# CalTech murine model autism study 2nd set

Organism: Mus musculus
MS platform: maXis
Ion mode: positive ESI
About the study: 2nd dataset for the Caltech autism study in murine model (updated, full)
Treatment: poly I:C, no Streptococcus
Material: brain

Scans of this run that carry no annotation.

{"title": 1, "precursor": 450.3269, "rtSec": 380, "mz": [118.9161, 120.0097, 138.0238, 140.0155, 193.9865, 198.0435, 199.0572, 200.0485, 219.0241, 225.0282, 242.0649, 260.0216, 318.9045, 318.9315, 327.9440, 339.1871, 339.2219, 343.1879, 348.1379, 349.2074, 351.6578, 361.2083, 368.7279, 371.4314, 375.9516, 377.7913, 390.7542, 396.9755, 398.7209, 403.7599, 409.7674, 415.4282, 431.2647, 433.8265, 447.1370, 450.3255], "intensity": [0.053, 0.158, 1.000, 0.050, 0.062, 0.215, 0.062, 0.091, 0.045, 0.050, 0.053, 0.045, 0.045, 0.055, 0.055, 0.065, 0.048, 0.055, 0.091, 0.074, 0.060, 0.084, 0.084, 0.053, 0.060, 0.074, 0.055, 0.067, 0.057, 0.084, 0.077, 0.072, 0.072, 0.108, 0.053, 0.801]}

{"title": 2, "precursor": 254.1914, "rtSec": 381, "mz": [107.0874, 133.1038, 147.1052, 159.1198, 162.1266, 165.0714, 165.1627, 176.1428, 177.1586, 178.1583, 180.9415, 197.1609, 208.1164, 208.1939, 209.0409, 210.1313, 219.2165, 225.1461, 228.9408, 237.1282, 242.9983, 251.9139, 254.1898], "intensity": [0.091, 0.116, 0.080, 0.146, 0.200, 0.073, 0.051, 0.076, 0.084, 0.124, 0.102, 0.102, 0.073, 0.091, 0.073, 0.091, 0.116, 0.091, 0.113, 0.065, 0.069, 0.069, 1.000]}

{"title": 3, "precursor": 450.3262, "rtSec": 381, "mz": [115.0352, 134.9999, 137.9968, 138.0238, 149.0158, 180.0385, 195.0313, 197.9548, 198.0423, 237.0803, 249.9860, 251.2700, 258.0038, 266.1376, 272.0085, 274.9804, 298.9928, 300.9252, 303.1164, 313.2289, 316.3030, 329.9592, 331.0250, 337.1130, 350.0324, 361.2300, 365.4382, 368.2544, 373.3095, 386.0601, 388.8536, 401.0420, 413.0045, 422.7705, 432.9367, 450.3271], "intensity": [0.055, 0.088, 0.080, 0.583, 0.055, 0.088, 0.061, 0.055, 0.075, 0.105, 0.086, 0.086, 0.072, 0.055, 0.058, 0.052, 0.058, 0.052, 0.099, 0.058, 0.055, 0.055, 0.064, 0.055, 0.066, 0.075, 0.052, 0.061, 0.055, 0.088, 0.077, 0.091, 0.055, 0.066, 0.064, 1.000]}

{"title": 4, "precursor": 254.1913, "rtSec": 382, "mz": [83.0224, 85.1034, 95.0858, 115.0698, 131.0915, 175.1417, 198.1339, 208.1421, 212.0141, 230.1287, 254.1896], "intensity": [0.060, 0.099, 0.090, 0.069, 0.154, 0.066, 0.066, 0.072, 0.069, 0.087, 1.000]}

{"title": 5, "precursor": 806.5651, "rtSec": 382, "mz": [125.0012, 184.0401, 184.0752, 185.0785, 337.9193, 634.1956, 804.5934, 806.5715], "intensity": [0.067, 0.043, 1.000, 0.027, 0.021, 0.022, 0.027, 0.339]}

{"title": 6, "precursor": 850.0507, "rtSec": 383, "mz": [130.1040, 184.0773, 204.1283, 210.1340, 237.9522, 261.1244, 267.1255, 283.2574, 295.1999, 299.9279, 334.9996, 359.0592, 371.2155, 372.2758, 405.0953, 409.2884, 411.9469, 434.0226, 456.1569, 478.3205, 543.9531, 546.6768, 563.9518, 583.9810, 596.4035, 610.5461, 645.9831, 763.4558, 788.7515, 807.9982, 808.9920, 810.9443, 847.2793, 847.7296, 848.5414, 850.0588], "intensity": [0.072, 0.061, 0.059, 0.075, 0.061, 0.070, 0.083, 0.091, 0.067, 0.061, 0.059, 0.067, 0.075, 0.064, 0.067, 0.059, 0.104, 0.061, 0.078, 0.075, 0.144, 0.072, 0.067, 0.110, 0.061, 0.086, 0.064, 0.072, 0.075, 1.000, 0.249, 0.064, 0.104, 0.061, 0.070, 0.262]}

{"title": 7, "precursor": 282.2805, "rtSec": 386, "mz": [79.0514, 83.0495, 85.0648, 91.0425, 97.1016, 135.0849, 135.1155, 149.1322, 156.1275, 162.0067, 173.0240, 181.1969, 184.1615, 196.0960, 199.0696, 200.0408, 202.1416, 212.1865, 214.9400, 220.8682, 239.0585, 239.9154, 242.2873, 243.2277, 247.2596, 252.9535, 261.2485, 263.0582, 265.2334, 265.2620, 266.8084, 272.0004, 282.2836], "intensity": [0.135, 0.105, 0.139, 0.097, 0.249, 0.059, 0.084, 0.122, 0.110, 0.118, 0.089, 0.122, 0.135, 0.072, 0.110, 0.076, 0.084, 0.097, 0.101, 0.080, 0.105, 0.072, 0.160, 0.169, 0.093, 0.084, 0.080, 0.068, 0.105, 0.097, 0.068, 0.101, 1.000]}

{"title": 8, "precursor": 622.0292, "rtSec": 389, "mz": [104.1097, 124.1207, 128.9435, 149.9288, 173.1370, 267.9397, 268.9941, 274.0939, 274.9312, 289.9397, 290.0197, 295.0460, 297.7140, 314.0656, 331.9627, 348.0667, 350.9597, 351.9528, 354.9497, 367.2030, 389.2401, 393.9751, 416.9571, 417.7830, 447.0060, 459.8004, 461.7594, 475.9983, 477.9833, 495.8460, 528.6588, 539.9971, 558.0125, 619.3756, 619.9250, 622.0298], "intensity": [0.023, 0.022, 0.037, 0.023, 0.030, 0.062, 0.023, 0.047, 0.031, 0.035, 0.024, 0.040, 0.040, 0.032, 0.031, 0.022, 0.025, 0.022, 0.037, 0.032, 0.025, 0.072, 0.024, 0.022, 0.022, 0.023, 0.026, 0.069, 0.052, 0.026, 0.033, 0.061, 0.028, 0.044, 0.027, 1.000]}

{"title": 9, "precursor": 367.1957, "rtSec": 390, "mz": [105.0031, 115.0342, 124.9959, 131.0035, 135.0182, 135.0860, 137.0322, 163.0414, 163.1465, 174.0238, 174.9010, 174.9912, 175.0299, 184.0759, 189.0399, 202.0061, 221.0624, 226.0534, 227.1823, 253.0798, 254.0797, 264.2663, 264.3251, 285.1621, 305.2437, 305.9314, 307.2635, 325.0211, 337.2113, 349.8659, 353.6869, 357.7895, 365.1339, 365.1896, 365.2748, 367.1938], "intensity": [0.088, 0.101, 0.104, 0.062, 0.088, 0.084, 0.065, 0.088, 0.078, 0.110, 0.071, 0.065, 0.065, 0.068, 0.062, 0.071, 0.065, 0.091, 0.107, 0.075, 0.062, 0.065, 0.084, 0.091, 0.062, 0.081, 0.078, 0.088, 0.091, 0.097, 0.075, 0.097, 0.101, 0.084, 0.295, 1.000]}

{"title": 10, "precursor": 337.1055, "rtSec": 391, "mz": [96.0899, 139.8855, 158.9254, 183.9870, 218.9294, 265.9793, 272.9464, 275.0436, 280.9973, 283.0139, 299.9661, 322.9100, 326.0297, 335.2134, 335.2736, 337.1081], "intensity": [0.083, 0.073, 0.092, 0.073, 0.087, 0.138, 0.073, 0.073, 0.124, 0.128, 0.096, 0.179, 0.119, 0.083, 0.055, 1.000]}

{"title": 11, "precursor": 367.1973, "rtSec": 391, "mz": [132.9870, 142.0424, 183.0395, 184.0738, 191.0768, 195.1122, 205.8841, 227.0386, 236.8658, 241.0465, 250.9163, 257.9248, 294.9266, 311.2695, 311.3010, 317.1965, 321.8159, 324.3757, 324.8612, 329.2366, 335.1997, 349.7409, 357.3114, 358.8397, 361.8192, 362.9393, 365.1359, 365.2386, 365.2726, 367.1935], "intensity": [0.135, 0.102, 0.062, 0.175, 0.087, 0.087, 0.065, 0.055, 0.135, 0.084, 0.080, 0.051, 0.080, 0.080, 0.247, 0.080, 0.055, 0.113, 0.047, 0.051, 0.065, 0.127, 0.229, 0.080, 0.069, 0.065, 0.182, 0.069, 0.487, 1.000]}

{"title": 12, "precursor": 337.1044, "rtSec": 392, "mz": [80.9454, 89.0592, 172.9411, 175.1324, 191.0874, 195.2058, 203.1774, 205.0850, 234.9661, 235.1372, 243.0882, 244.2054, 257.1028, 265.9130, 268.8271, 275.0659, 276.1300, 292.8941, 305.9604, 321.3092, 323.9882, 326.0117, 335.0948, 335.2379, 335.3271, 337.1075], "intensity": [0.062, 0.117, 0.077, 0.055, 0.055, 0.051, 0.066, 0.084, 0.073, 0.135, 0.062, 0.081, 0.187, 0.066, 0.073, 0.088, 0.059, 0.088, 0.073, 0.128, 0.084, 0.103, 0.117, 0.081, 0.073, 1.000]}

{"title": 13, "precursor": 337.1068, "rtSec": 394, "mz": [110.0621, 139.0329, 164.1542, 228.0662, 235.1091, 240.1503, 240.9645, 241.0771, 256.8807, 264.8665, 267.0980, 277.1193, 278.9782, 283.0129, 283.2069, 294.0348, 295.1932, 302.0792, 312.1476, 337.1099], "intensity": [0.066, 0.079, 0.092, 0.063, 0.195, 0.073, 0.102, 0.056, 0.053, 0.059, 0.069, 0.076, 0.086, 0.066, 0.106, 0.073, 0.165, 0.089, 0.096, 1.000]}

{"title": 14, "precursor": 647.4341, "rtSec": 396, "mz": [202.0541, 208.1146, 229.0715, 343.1956, 344.1961, 347.1945, 361.2070, 362.2079, 366.1997, 377.1004, 414.3383, 482.7899, 644.0008, 647.4370], "intensity": [0.021, 0.024, 0.022, 1.000, 0.160, 0.023, 0.484, 0.125, 0.024, 0.020, 0.024, 0.030, 0.026, 0.058]}

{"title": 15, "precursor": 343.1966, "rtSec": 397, "mz": [93.9836, 132.0112, 151.0447, 163.0066, 165.0547, 171.0282, 171.1517, 175.1142, 177.0473, 193.0613, 203.1419, 207.1237, 210.9146, 223.0672, 241.0777, 244.1044, 251.0873, 265.1182, 279.1471, 282.1118, 282.2203, 287.2429, 293.2445, 305.2224, 305.2466, 312.9850, 322.6933, 323.2458, 326.3099, 341.2232, 341.3073, 343.1953], "intensity": [0.056, 0.075, 0.058, 0.024, 0.042, 0.083, 0.059, 0.056, 0.044, 0.022, 0.051, 0.076, 0.034, 0.051, 0.114, 0.041, 0.027, 0.031, 0.042, 0.037, 0.031, 0.100, 0.020, 0.029, 0.090, 0.051, 0.056, 0.029, 0.031, 0.042, 0.044, 1.000]}

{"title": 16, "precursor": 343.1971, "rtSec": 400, "mz": [113.0543, 132.0207, 135.1162, 171.0230, 175.1533, 186.9958, 193.1282, 193.9485, 205.0360, 213.0783, 227.1130, 228.0762, 248.9456, 255.1059, 257.0833, 260.9877, 261.1210, 263.1014, 265.1171, 265.2518, 278.8960, 283.2712, 287.2348, 289.9647, 296.1029, 303.2279, 310.9790, 312.8454, 319.0080, 337.8674, 341.2679, 341.3156, 343.1971], "intensity": [0.093, 0.090, 0.065, 0.051, 0.051, 0.081, 0.062, 0.084, 0.067, 0.107, 0.112, 0.079, 0.065, 0.087, 0.079, 0.146, 0.045, 0.084, 0.056, 0.056, 0.031, 0.090, 0.067, 0.096, 0.065, 0.084, 0.056, 0.051, 0.076, 0.045, 0.067, 0.098, 1.000]}

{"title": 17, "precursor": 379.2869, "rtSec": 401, "mz": [142.9971, 154.9896, 175.1115, 176.0334, 211.0474, 248.9348, 251.9395, 265.2532, 277.9445, 281.1119, 316.9288, 320.2258, 331.8684, 337.7549, 341.8713, 343.1982, 344.2106, 345.2232, 349.1781, 354.2167, 361.1960, 361.2163, 362.2190, 365.2798, 377.3179, 377.7540, 379.2832], "intensity": [0.061, 0.061, 0.064, 0.064, 0.041, 0.044, 0.035, 0.067, 0.099, 0.073, 0.035, 0.093, 0.055, 0.073, 0.058, 0.117, 0.117, 0.076, 0.052, 0.099, 0.093, 0.085, 0.061, 0.079, 0.050, 0.079, 1.000]}

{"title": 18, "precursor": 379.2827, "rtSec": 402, "mz": [110.1048, 159.1104, 220.9012, 223.0486, 229.0797, 269.8766, 270.9229, 331.1914, 332.2922, 333.8448, 344.2043, 355.0477, 358.1883, 361.2032, 364.2893, 365.0439, 371.3145, 376.7768, 379.2807], "intensity": [0.088, 0.065, 0.078, 0.065, 0.085, 0.075, 0.042, 0.052, 0.072, 0.046, 0.068, 0.075, 0.039, 0.107, 0.085, 0.062, 0.078, 0.173, 1.000]}

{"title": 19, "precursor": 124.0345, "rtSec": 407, "mz": [80.0472, 101.9936, 116.9726], "intensity": [0.774, 1.000, 0.677]}

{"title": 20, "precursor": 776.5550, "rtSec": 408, "mz": [101.0941, 107.0874, 131.0850, 149.1024, 157.0995, 159.0846, 168.0694, 184.0746, 185.0923, 186.0835, 204.0876, 205.0967, 252.2725, 262.2502, 273.1739, 274.0931, 292.1134, 294.3178, 307.2996, 335.3617, 354.2824, 366.1536, 385.2739, 386.2764, 392.2937, 393.2952, 439.0988, 448.6911, 537.2498, 635.5362, 636.5533, 693.9866, 708.5715, 723.4973, 774.5468, 776.5618], "intensity": [0.064, 0.066, 0.160, 0.062, 0.096, 0.064, 0.064, 0.595, 0.074, 0.082, 0.248, 0.166, 0.094, 0.101, 0.064, 0.074, 0.066, 0.115, 0.162, 0.090, 0.096, 0.101, 0.875, 0.417, 0.250, 0.123, 0.066, 0.066, 0.082, 0.148, 0.119, 0.129, 0.111, 0.090, 0.107, 1.000]}

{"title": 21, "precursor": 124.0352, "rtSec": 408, "mz": [82.9424, 84.9613], "intensity": [0.905, 1.000]}

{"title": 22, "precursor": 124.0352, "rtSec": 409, "mz": [83.0624, 110.9514, 113.0254], "intensity": [1.000, 0.625, 0.906]}

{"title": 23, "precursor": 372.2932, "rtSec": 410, "mz": [95.0875, 104.9978, 113.0998, 129.0503, 135.0039, 162.9537, 189.0273, 221.8673, 222.0577, 223.8722, 232.0526, 240.0857, 245.9364, 254.8833, 268.2973, 283.2351, 295.0491, 309.2682, 309.9144, 311.2979, 312.2984, 321.1052, 347.0380, 355.2709, 355.9672, 364.3869, 369.7555, 370.2336, 370.3067, 372.2934], "intensity": [0.076, 0.076, 0.108, 0.072, 0.171, 0.100, 0.143, 0.100, 0.056, 0.076, 0.100, 0.096, 0.072, 0.096, 0.179, 0.084, 0.088, 0.092, 0.072, 0.104, 0.072, 0.116, 0.080, 0.147, 0.096, 0.108, 0.183, 0.100, 0.120, 1.000]}

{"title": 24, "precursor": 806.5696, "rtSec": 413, "mz": [86.0986, 121.1018, 125.0040, 146.9585, 147.1167, 147.9827, 177.0013, 184.0417, 184.0726, 185.0776, 264.2699, 324.8301, 371.1288, 470.3123, 520.2761, 547.8627, 553.2870, 577.5305, 584.3660, 621.4788, 621.5916, 622.4843, 623.5161, 635.0902, 640.5485, 661.9152, 715.8898, 746.4832, 777.5341, 804.1004, 804.5561, 806.5663], "intensity": [0.020, 0.023, 0.038, 0.021, 0.020, 0.035, 0.022, 0.037, 1.000, 0.072, 0.088, 0.020, 0.031, 0.023, 0.022, 0.021, 0.023, 0.022, 0.021, 0.065, 0.027, 0.021, 0.101, 0.033, 0.023, 0.036, 0.029, 0.047, 0.033, 0.020, 0.127, 0.584]}

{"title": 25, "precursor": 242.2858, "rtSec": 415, "mz": [105.0324, 153.0117, 168.8682, 187.0388, 220.9532, 235.8679, 242.2838], "intensity": [0.071, 0.054, 0.054, 0.042, 0.078, 0.088, 1.000]}

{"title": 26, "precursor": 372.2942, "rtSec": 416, "mz": [82.0749, 97.1040, 102.0433, 144.0874, 149.0594, 153.9411, 174.9227, 188.9946, 235.9483, 244.9461, 267.1290, 268.1229, 268.3033, 268.9635, 269.2986, 283.2522, 290.9379, 301.9142, 309.2002, 310.2636, 312.2877, 326.2934, 327.3041, 329.2475, 334.1086, 334.2077, 337.2181, 354.9812, 355.3649, 370.3702, 372.2936], "intensity": [0.065, 0.090, 0.090, 0.076, 0.099, 0.051, 0.082, 0.048, 0.068, 0.059, 0.054, 0.037, 0.189, 0.073, 0.070, 0.079, 0.051, 0.048, 0.085, 0.079, 0.051, 0.166, 0.079, 0.045, 0.054, 0.034, 0.056, 0.059, 0.045, 0.118, 1.000]}

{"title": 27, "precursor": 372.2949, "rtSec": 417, "mz": [86.0631, 123.1154, 147.0635, 189.1636, 218.9283, 270.3102, 292.2429, 303.0100, 309.2858, 311.2924, 326.2887, 336.2617, 348.9959, 352.3294, 353.3021, 355.2711, 370.3208, 372.2930], "intensity": [0.195, 0.061, 0.079, 0.061, 0.104, 0.070, 0.049, 0.064, 0.046, 0.183, 0.186, 0.061, 0.049, 0.073, 0.055, 0.070, 0.079, 1.000]}

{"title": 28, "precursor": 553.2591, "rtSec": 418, "mz": [130.0479, 134.0686, 163.0148, 184.0766, 239.2393, 248.9217, 250.9120, 264.1310, 271.2650, 312.1251, 327.1980, 331.2148, 344.2055, 386.7683, 396.2774, 398.9185, 476.5359, 478.3346, 480.8418, 485.1129, 495.1878, 503.2391, 503.9865, 523.3010, 524.7334, 527.9782, 528.4836, 533.2336, 533.2834, 537.0020, 537.9946, 538.5120, 540.0167, 550.3511, 551.6435, 553.2559], "intensity": [0.055, 0.046, 0.048, 0.107, 0.053, 0.048, 0.046, 0.074, 0.046, 0.046, 0.052, 0.053, 0.059, 0.046, 0.050, 0.044, 0.103, 0.186, 0.063, 0.052, 0.046, 0.052, 0.052, 0.050, 0.066, 0.048, 0.066, 0.063, 0.112, 0.057, 0.064, 0.052, 0.085, 0.048, 0.052, 1.000]}

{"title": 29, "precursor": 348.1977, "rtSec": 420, "mz": [110.0849, 117.9238, 121.1013, 145.0107, 145.1070, 161.0955, 163.0282, 163.9949, 164.9889, 174.0365, 187.1133, 193.0334, 203.1428, 207.1182, 219.1447, 219.1758, 220.1762, 221.1760, 224.9605, 236.1217, 241.8338, 263.1346, 277.9343, 283.2565, 291.1189, 297.1093, 302.1581, 305.2600, 309.1394, 309.1748, 317.1447, 318.1545, 335.1525, 336.1591, 338.1646, 348.1975], "intensity": [0.023, 0.039, 0.049, 0.021, 0.021, 0.048, 0.035, 0.021, 0.022, 0.022, 0.024, 0.032, 0.097, 0.024, 0.022, 0.450, 0.089, 0.022, 0.028, 0.031, 0.025, 0.022, 0.025, 0.023, 0.024, 0.035, 0.023, 0.034, 0.024, 0.054, 0.028, 0.026, 0.281, 0.044, 0.028, 1.000]}

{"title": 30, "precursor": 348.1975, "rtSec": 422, "mz": [142.9998, 149.0155, 150.9329, 156.1000, 161.1325, 176.9143, 187.0405, 188.1236, 190.0566, 203.0785, 203.1486, 208.8482, 211.0413, 219.1431, 219.1762, 251.0286, 258.1152, 262.0918, 263.1418, 268.9315, 279.0954, 297.1068, 301.7478, 301.9977, 307.1511, 310.1471, 317.1439, 335.1544, 348.1956], "intensity": [0.029, 0.036, 0.029, 0.022, 0.022, 0.024, 0.049, 0.038, 0.024, 0.049, 0.029, 0.029, 0.028, 0.022, 0.636, 0.024, 0.030, 0.026, 0.088, 0.043, 0.024, 0.065, 0.059, 0.028, 0.031, 0.033, 0.047, 0.269, 1.000]}
